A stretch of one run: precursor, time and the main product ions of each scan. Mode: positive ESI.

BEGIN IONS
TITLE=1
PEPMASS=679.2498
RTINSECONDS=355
335.219 3
337.104 63
338.109 9
365.137 100
366.140 23
367.140 4
END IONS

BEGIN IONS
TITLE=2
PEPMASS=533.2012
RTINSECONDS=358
105.033 12
149.061 3
160.990 2
163.075 20
164.078 2
179.002 3
197.012 4
215.023 4
301.110 4
362.128 100
363.130 12
364.126 3
399.111 9
400.115 2
503.138 14
504.141 4
521.150 5
END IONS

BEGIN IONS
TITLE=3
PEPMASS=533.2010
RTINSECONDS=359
105.034 11
149.059 4
163.075 22
164.078 2
197.013 3
215.022 4
301.109 5
362.128 100
363.131 12
364.129 3
381.101 2
399.112 7
503.139 12
504.141 4
521.148 4
END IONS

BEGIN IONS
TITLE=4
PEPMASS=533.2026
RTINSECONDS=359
105.033 10
149.058 3
163.075 17
164.078 2
179.001 3
197.013 3
215.023 3
301.109 3
362.128 100
363.131 11
399.113 7
503.137 10
504.143 4
521.148 3
END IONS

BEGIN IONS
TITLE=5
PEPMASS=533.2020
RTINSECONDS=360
105.033 10
163.075 19
164.080 2
179.001 3
197.012 5
215.023 3
301.110 4
362.128 100
363.131 10
364.127 2
381.100 3
399.112 9
503.138 15
504.142 4
521.150 4
END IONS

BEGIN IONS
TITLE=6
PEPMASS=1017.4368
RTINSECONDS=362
163.076 10
179.002 3
276.970 3
295.083 3
337.202 3
355.215 3
365.140 12
375.040 7
393.048 3
497.076 7
553.252 8
554.250 3
675.288 100
676.291 37
677.299 13
678.281 3
679.290 3
679.350 4
680.355 4
693.300 3
694.311 3
707.299 3
1013.613 17
1014.108 33
1014.607 16
1015.116 10
1015.619 4
1017.435 10
END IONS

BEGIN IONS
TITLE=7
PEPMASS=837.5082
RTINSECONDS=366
85.102 2
87.042 2
89.060 7
131.070 2
133.085 12
144.077 4
166.091 2
175.096 2
177.112 5
221.139 3
247.204 4
265.166 2
291.232 4
309.192 2
407.204 2
451.231 2
495.258 2
826.512 3
827.010 3
827.512 2
833.551 4
834.047 3
834.490 3
834.545 2
834.897 2
835.026 65
835.526 57
837.505 100
END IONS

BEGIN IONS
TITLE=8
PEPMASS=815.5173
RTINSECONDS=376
89.060 3
133.087 1
142.949 1
177.113 1
199.097 1
200.101 1
247.205 1
271.150 1
287.151 1
291.234 1
292.233 1
303.148 1
463.238 1
504.308 1
515.309 1
551.298 1
567.296 1
617.388 1
729.402 2
730.405 1
811.377 1
811.556 4
812.564 4
813.004 2
813.419 1
813.551 2
814.011 1
815.513 100
END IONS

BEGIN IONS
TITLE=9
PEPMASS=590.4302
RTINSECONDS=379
85.100 8
87.043 6
89.061 39
121.064 13
133.087 26
147.081 11
149.096 14
165.093 8
173.095 5
177.114 15
209.117 10
221.136 5
247.206 23
291.235 17
292.226 8
365.137 5
447.252 7
509.276 7
521.313 8
538.327 5
573.400 48
574.366 5
574.402 10
584.388 5
584.869 5
587.378 6
588.329 6
590.427 100
END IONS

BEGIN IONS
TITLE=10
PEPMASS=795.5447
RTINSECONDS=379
89.059 3
97.107 1
133.088 3
177.111 2
191.147 1
261.221 2
318.714 1
319.124 1
362.216 1
366.139 1
373.217 1
407.202 2
431.268 2
451.241 2
589.348 1
605.777 1
745.462 1
750.942 2
791.420 2
791.598 7
792.439 2
792.518 2
792.564 1
792.607 2
793.531 10
793.596 2
793.955 1
795.547 100
END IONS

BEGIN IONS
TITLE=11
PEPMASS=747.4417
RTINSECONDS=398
133.086 2
179.068 3
259.035 3
315.098 4
333.107 2
389.171 6
445.232 100
446.236 24
447.239 4
END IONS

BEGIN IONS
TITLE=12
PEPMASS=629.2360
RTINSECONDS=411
89.060 3
133.084 3
141.167 1
149.058 2
163.074 1
177.115 2
204.086 1
261.110 17
262.117 6
279.230 1
287.099 2
325.200 9
326.201 2
337.108 4
338.110 3
339.118 1
409.126 16
410.133 2
415.253 2
447.372 1
449.151 1
507.199 5
508.212 1
611.490 2
626.457 1
627.347 1
627.439 2
629.237 100
END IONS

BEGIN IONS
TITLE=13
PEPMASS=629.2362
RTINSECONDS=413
133.086 2
149.061 2
163.076 1
164.076 2
177.109 2
197.185 1
249.078 2
261.040 1
261.111 13
262.111 1
325.203 5
337.105 4
343.222 1
363.337 1
365.130 1
409.127 17
410.126 4
415.259 1
439.278 1
475.296 1
507.198 5
508.191 2
611.469 3
612.472 2
613.473 1
627.309 1
627.414 1
629.237 100
END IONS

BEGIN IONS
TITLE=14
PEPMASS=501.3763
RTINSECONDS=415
82.073 1
87.082 1
103.038 1
115.077 1
115.143 1
142.121 1
155.007 1
155.108 1
165.129 1
165.992 1
177.097 1
178.108 1
195.245 1
204.935 2
261.111 1
276.159 1
309.169 1
431.321 1
465.384 1
481.371 1
485.354 1
486.331 1
494.311 1
498.357 2
499.290 1
499.318 2
499.374 17
501.377 100
END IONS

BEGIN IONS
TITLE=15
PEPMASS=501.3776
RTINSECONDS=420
101.060 1
107.048 1
133.084 1
175.062 1
178.087 1
180.117 1
199.799 1
261.105 1
340.273 1
356.690 1
427.117 1
443.342 1
453.068 1
482.426 1
498.415 1
499.288 1
499.374 27
501.377 100
END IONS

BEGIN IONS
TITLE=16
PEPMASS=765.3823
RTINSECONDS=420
177.044 3
191.103 3
197.088 2
231.150 2
231.179 2
247.135 2
295.108 3
300.215 3
306.284 2
337.107 32
338.103 6
365.140 3
366.110 3
450.745 2
451.265 100
452.269 22
521.381 3
562.875 2
597.666 2
665.368 3
761.482 2
761.575 5
761.637 2
762.480 3
762.543 3
763.474 3
763.516 5
763.738 4
END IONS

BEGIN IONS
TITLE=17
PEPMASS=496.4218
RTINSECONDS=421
83.089 22
87.046 23
89.059 78
98.986 33
133.088 15
135.118 19
139.149 12
155.008 100
173.023 15
175.139 15
177.109 22
179.136 14
229.052 30
283.178 43
284.175 14
285.281 16
291.153 14
364.167 12
383.307 14
479.325 14
479.395 82
480.403 19
481.395 14
493.344 29
494.351 17
494.403 20
494.558 32
496.423 79
END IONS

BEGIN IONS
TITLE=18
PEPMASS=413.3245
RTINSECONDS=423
82.074 1
109.103 1
121.100 1
133.108 1
149.057 1
151.077 1
157.103 1
161.094 1
161.137 1
174.097 1
175.110 1
177.125 1
186.134 1
199.150 1
265.194 1
292.208 1
393.353 1
395.311 1
411.221 1
411.308 2
411.365 13
413.324 100
END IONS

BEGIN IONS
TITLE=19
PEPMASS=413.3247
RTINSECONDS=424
83.084 1
93.070 1
97.100 1
105.032 1
119.086 1
120.920 1
121.098 1
147.117 1
149.135 1
151.084 1
163.114 1
163.158 1
165.168 1
173.096 1
271.206 1
275.276 1
299.276 1
319.761 1
354.694 1
364.320 1
393.358 1
395.336 1
410.470 1
411.236 1
411.284 1
411.315 1
411.361 16
413.324 100
END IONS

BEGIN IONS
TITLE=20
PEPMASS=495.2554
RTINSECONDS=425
83.084 8
98.982 4
109.101 12
139.149 4
151.075 4
155.009 48
159.104 4
164.938 5
173.018 6
221.140 4
229.043 11
283.177 5
322.348 17
323.353 9
325.332 4
423.290 5
439.194 26
439.378 4
440.193 11
453.346 9
463.305 7
475.302 8
479.395 16
493.253 5
493.338 5
493.433 6
493.502 4
495.258 100
END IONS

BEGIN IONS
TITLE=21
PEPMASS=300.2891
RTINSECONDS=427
81.067 8
82.075 7
83.082 6
95.087 5
99.116 6
121.097 5
125.135 4
139.149 6
141.164 5
142.116 5
147.118 7
150.131 6
153.163 5
161.140 10
163.144 8
165.166 5
189.001 7
195.099 6
197.113 6
247.244 4
255.254 7
282.226 5
289.231 7
300.291 100
END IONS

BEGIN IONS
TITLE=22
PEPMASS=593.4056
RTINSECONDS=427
157.099 3
159.115 2
393.356 11
394.357 3
411.361 100
412.367 21
413.370 6
429.371 8
430.371 3
573.411 3
589.426 2
590.344 2
590.435 17
591.313 8
591.386 5
591.426 8
593.402 32
END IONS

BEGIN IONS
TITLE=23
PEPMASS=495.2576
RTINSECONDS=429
89.062 3
99.120 2
101.063 3
113.128 1
133.085 3
140.067 2
146.865 2
147.122 2
155.011 2
161.129 1
168.864 1
229.048 2
239.146 1
260.107 1
283.174 4
307.113 2
372.656 2
383.134 3
439.199 11
441.219 3
441.263 2
457.330 1
458.411 2
475.370 2
479.369 3
480.404 2
493.324 15
495.256 100
END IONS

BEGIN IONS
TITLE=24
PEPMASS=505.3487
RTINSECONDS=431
75.042 2
81.071 2
85.027 2
97.024 2
101.077 3
125.074 2
125.130 2
135.108 3
137.092 3
139.113 2
150.058 4
165.094 2
178.099 2
183.067 2
186.089 3
214.168 2
253.195 2
278.789 2
299.139 2
308.294 2
317.214 2
321.240 2
333.285 2
380.819 3
437.350 2
502.378 10
503.355 6
505.350 100
END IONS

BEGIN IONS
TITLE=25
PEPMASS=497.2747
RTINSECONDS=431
89.059 4
98.982 1
101.059 3
155.003 3
229.045 4
308.091 1
315.185 2
329.084 3
341.230 1
365.197 2
377.110 1
380.272 2
385.146 5
385.183 2
399.263 2
439.196 3
440.964 1
441.208 26
442.214 6
463.370 2
478.341 1
483.360 2
494.328 2
494.366 4
494.571 5
495.256 18
495.335 4
497.274 100
END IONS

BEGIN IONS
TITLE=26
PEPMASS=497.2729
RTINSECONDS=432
85.098 1
133.092 1
155.009 1
173.022 1
229.046 1
283.182 1
322.342 1
323.352 1
329.086 2
367.139 1
385.144 5
386.171 1
437.346 1
439.208 1
441.148 1
441.209 11
442.209 2
443.226 1
463.331 1
479.393 1
483.368 1
494.337 2
494.555 1
495.197 1
495.257 11
495.332 4
495.556 1
497.274 100
END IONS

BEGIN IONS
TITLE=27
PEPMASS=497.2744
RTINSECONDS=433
97.102 2
138.151 2
148.044 2
173.019 4
211.168 3
229.038 3
283.179 2
290.177 2
315.177 3
315.227 2
355.249 2
365.192 10
385.144 7
393.192 15
411.367 2
439.200 5
441.210 12
442.216 3
459.347 2
479.363 3
483.366 3
494.428 2
494.555 4
495.259 41
495.335 8
495.388 4
495.457 3
497.276 100
END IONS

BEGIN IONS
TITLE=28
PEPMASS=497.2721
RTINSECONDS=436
135.116 2
149.137 2
155.006 2
187.070 2
209.144 1
227.140 1
249.220 1
269.141 1
270.140 2
295.224 1
327.246 1
356.040 1
365.200 1
385.144 4
386.157 1
407.355 1
441.211 12
441.373 1
442.209 3
443.207 1
459.384 1
479.395 2
494.320 1
494.563 4
495.257 6
495.310 2
495.337 3
497.273 100
END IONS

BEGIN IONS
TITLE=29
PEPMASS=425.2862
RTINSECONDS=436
89.059 2
97.101 2
99.079 2
119.082 2
123.117 3
127.006 2
133.076 2
135.124 3
138.058 2
155.007 2
158.074 3
177.161 3
179.173 2
180.990 3
183.041 5
184.073 2
203.173 2
217.044 2
226.973 2
283.210 2
308.828 2
343.288 2
345.231 2
365.128 2
369.120 2
422.424 3
423.231 2
425.287 100
END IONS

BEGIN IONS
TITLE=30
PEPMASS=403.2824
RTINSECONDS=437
83.085 5
97.066 5
98.980 4
123.078 4
125.020 4
127.110 3
137.130 5
159.033 4
159.121 4
163.076 11
171.138 95
175.150 5
177.113 5
196.103 4
206.163 4
230.036 7
271.208 4
291.223 4
299.240 6
307.100 6
335.164 4
367.284 4
384.336 4
396.871 5
398.857 4
401.245 11
401.333 11
403.279 100
END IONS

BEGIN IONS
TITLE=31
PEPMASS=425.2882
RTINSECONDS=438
85.029 2
87.023 2
97.100 2
121.099 6
134.980 2
142.943 2
149.136 2
153.156 2
159.112 2
162.983 2
169.118 2
175.151 5
177.145 2
177.170 2
183.021 2
183.041 3
184.038 3
186.141 2
195.173 2
221.230 2
244.183 2
262.256 2
301.222 2
365.117 3
406.369 2
410.334 2
423.283 3
425.289 100
END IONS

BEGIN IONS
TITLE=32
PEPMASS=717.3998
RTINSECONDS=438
186.120 4
215.150 3
302.059 3
319.087 3
323.656 4
336.937 3
337.020 4
337.052 5
337.104 100
338.106 21
339.078 3
339.109 9
403.290 15
404.282 4
436.299 4
481.267 5
495.372 3
508.772 4
521.333 3
601.317 5
602.318 4
637.861 3
714.435 4
714.486 10
714.553 5
715.429 14
715.497 5
715.545 3
END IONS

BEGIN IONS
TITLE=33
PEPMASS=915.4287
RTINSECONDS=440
179.068 5
259.035 6
315.097 11
471.180 2
499.246 3
527.239 4
545.251 3
601.311 100
602.315 30
603.315 5
END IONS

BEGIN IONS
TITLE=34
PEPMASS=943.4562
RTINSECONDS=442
179.067 3
259.034 7
315.096 12
316.102 2
481.274 3
499.237 3
527.239 2
545.245 4
601.310 100
602.315 23
603.313 7
END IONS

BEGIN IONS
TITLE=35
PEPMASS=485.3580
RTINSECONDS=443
133.064 4
145.099 4
154.086 4
155.087 4
159.137 5
167.105 5
171.082 5
189.161 4
193.157 5
201.162 9
206.138 5
233.152 4
260.249 5
299.256 4
312.309 4
337.751 5
427.358 8
455.351 4
464.313 4
464.428 6
465.365 6
482.278 13
482.336 7
482.400 12
483.288 5
483.333 9
483.383 74
485.359 100
END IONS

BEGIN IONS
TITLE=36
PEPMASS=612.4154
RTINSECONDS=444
81.032 5
109.100 3
116.051 3
131.093 3
179.071 3
215.144 11
233.171 6
307.262 3
309.213 3
311.222 3
319.116 3
343.219 3
357.245 3
389.169 3
403.271 3
411.364 3
510.146 3
526.065 3
580.325 4
595.325 5
596.494 3
604.577 3
608.881 4
609.388 5
609.460 4
609.929 12
610.444 3
612.418 100
END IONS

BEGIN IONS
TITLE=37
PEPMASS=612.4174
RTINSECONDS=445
95.085 2
152.999 2
155.077 2
158.106 3
175.136 7
186.129 4
244.168 6
246.176 3
273.214 3
275.040 2
331.213 4
344.196 3
366.947 2
415.109 2
493.403 2
561.243 5
563.374 3
569.389 2
582.435 2
595.318 3
601.929 4
604.472 2
608.883 3
609.390 4
609.466 5
609.908 5
610.422 7
612.415 100
END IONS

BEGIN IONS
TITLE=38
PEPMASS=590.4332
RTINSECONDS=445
87.045 20
89.060 13
108.085 18
117.090 100
137.108 35
143.033 24
146.113 30
153.126 12
157.131 12
171.030 17
175.134 69
189.036 19
204.151 34
233.090 30
233.173 25
265.169 13
321.086 14
323.152 24
335.155 13
365.164 13
379.211 44
397.212 49
398.222 15
404.369 14
505.236 13
533.216 16
587.396 38
588.391 23
END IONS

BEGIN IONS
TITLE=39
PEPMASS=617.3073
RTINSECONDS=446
101.074 2
108.088 1
124.998 3
167.066 3
177.031 1
179.068 10
259.028 4
269.138 10
275.033 3
315.098 13
331.096 3
337.102 2
351.144 3
389.174 3
405.164 2
459.376 2
500.375 1
561.216 2
561.253 4
562.256 2
599.437 1
601.388 1
613.431 5
613.912 5
614.425 4
614.902 2
615.433 5
617.309 100
END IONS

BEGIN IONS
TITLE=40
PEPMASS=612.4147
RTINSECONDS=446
107.091 2
117.022 2
117.090 11
180.988 5
196.979 2
215.125 2
215.150 3
269.138 6
291.217 2
302.203 3
315.093 8
351.150 2
505.334 3
561.377 2
567.998 2
595.324 5
596.333 3
601.934 3
602.425 2
603.820 2
608.869 3
609.184 3
609.336 2
609.393 4
609.898 2
610.331 4
610.863 2
612.413 100
END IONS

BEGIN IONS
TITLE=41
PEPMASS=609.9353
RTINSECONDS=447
85.103 46
87.042 34
117.091 87
157.045 32
157.116 36
163.050 44
173.069 49
175.138 66
209.053 37
215.153 50
244.170 76
256.150 33
273.175 51
309.173 30
315.169 31
327.193 27
389.248 37
417.238 52
596.340 31
597.886 26
597.924 30
601.420 37
602.435 39
607.407 86
607.459 31
608.259 40
608.380 100
609.941 64
END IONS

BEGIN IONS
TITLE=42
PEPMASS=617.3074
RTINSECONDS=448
83.052 2
149.058 2
163.149 2
177.031 2
179.069 7
269.134 7
270.141 3
275.029 2
295.185 2
315.099 11
321.183 2
331.097 3
389.163 4
401.280 2
487.169 3
543.230 5
544.237 2
561.245 6
579.448 2
599.424 2
613.417 4
613.923 4
614.435 3
614.654 2
614.754 2
615.382 3
615.440 5
617.307 100
END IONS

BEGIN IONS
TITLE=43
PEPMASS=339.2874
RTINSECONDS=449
337.102 100
337.274 4
339.287 21
END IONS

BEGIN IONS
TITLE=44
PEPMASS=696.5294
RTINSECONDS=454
85.104 3
89.060 5
93.068 5
97.096 3
107.080 4
135.114 4
178.992 3
217.770 3
235.038 3
268.168 4
270.137 4
275.203 4
309.220 5
309.279 100
310.279 16
337.106 6
365.147 4
472.340 5
472.467 3
485.289 4
679.504 10
685.457 5
685.939 6
686.427 3
693.377 4
693.463 5
694.463 5
696.526 55
END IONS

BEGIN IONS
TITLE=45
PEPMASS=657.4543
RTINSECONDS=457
85.102 2
103.941 2
125.064 2
145.109 2
165.089 2
204.092 2
211.143 2
213.115 3
223.167 2
225.027 2
289.266 3
293.023 2
300.290 2
309.283 3
310.281 2
330.116 2
338.106 3
365.224 2
383.220 3
525.293 3
549.554 2
601.415 2
615.237 2
639.469 2
655.419 3
655.460 5
655.516 3
657.458 100
END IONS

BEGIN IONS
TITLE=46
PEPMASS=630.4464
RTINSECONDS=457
81.027 14
99.079 30
117.090 100
118.093 14
134.089 14
149.060 10
157.100 24
157.117 14
159.119 13
175.131 55
186.123 50
215.145 22
233.175 53
244.166 18
273.185 39
303.724 11
309.263 14
331.227 14
427.312 15
447.293 14
505.342 18
597.852 12
619.382 31
619.910 23
620.399 11
627.410 22
627.452 22
628.459 14
END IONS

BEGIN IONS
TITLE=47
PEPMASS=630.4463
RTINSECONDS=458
81.030 24
99.080 27
101.099 18
115.077 19
117.092 90
157.105 25
175.132 49
186.127 63
204.155 20
215.140 34
233.177 100
244.167 41
273.188 35
291.220 28
295.228 17
323.092 22
408.230 18
445.312 18
447.290 20
518.443 15
619.396 61
619.895 39
620.399 16
621.419 18
627.348 19
627.410 24
627.911 17
628.467 22
END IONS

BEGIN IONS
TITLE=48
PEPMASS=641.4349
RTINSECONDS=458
81.030 5
117.089 6
123.042 3
147.118 3
186.126 7
215.142 8
233.168 4
244.162 4
262.200 3
273.184 4
302.207 4
313.197 3
325.195 11
337.110 4
343.125 4
389.261 3
447.290 3
487.360 4
569.839 3
622.472 3
630.455 3
631.462 3
634.921 3
638.417 4
638.966 6
639.354 3
639.433 9
641.435 100
END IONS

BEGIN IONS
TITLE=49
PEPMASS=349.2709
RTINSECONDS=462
135.120 6
164.919 5
164.990 7
203.878 5
206.094 7
257.120 5
257.153 5
307.057 7
310.073 6
333.297 6
334.309 6
345.977 4
347.246 5
347.300 5
347.344 7
349.273 100
END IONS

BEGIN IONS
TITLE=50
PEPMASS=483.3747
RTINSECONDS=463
83.085 1
86.102 1
97.099 1
99.078 1
107.086 1
109.102 1
125.094 1
125.131 1
126.105 1
134.072 1
135.078 1
143.105 1
171.102 2
189.108 3
209.115 1
227.133 2
239.245 1
324.680 1
363.261 1
374.998 1
445.332 1
467.373 1
480.312 1
480.348 1
481.282 1
481.363 17
481.553 1
483.377 100
END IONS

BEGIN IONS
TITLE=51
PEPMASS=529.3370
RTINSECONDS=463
117.093 7
145.091 6
151.076 32
153.017 12
153.053 7
195.063 28
199.019 7
223.060 21
227.094 9
241.068 9
251.028 16
251.055 100
252.057 22
269.011 7
269.067 61
283.157 16
325.128 69
326.129 23
339.297 11
341.308 7
343.142 7
353.199 15
381.189 27
455.261 18
456.192 8
526.382 12
527.379 10
529.345 20
END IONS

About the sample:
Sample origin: Homo sapiens
Acquired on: maXis
Preparation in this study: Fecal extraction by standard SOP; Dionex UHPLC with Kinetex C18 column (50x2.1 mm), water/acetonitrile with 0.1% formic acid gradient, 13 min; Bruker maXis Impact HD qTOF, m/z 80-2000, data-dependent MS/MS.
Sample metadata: material: feces
Dataset: Danone fermentation study
MassIVE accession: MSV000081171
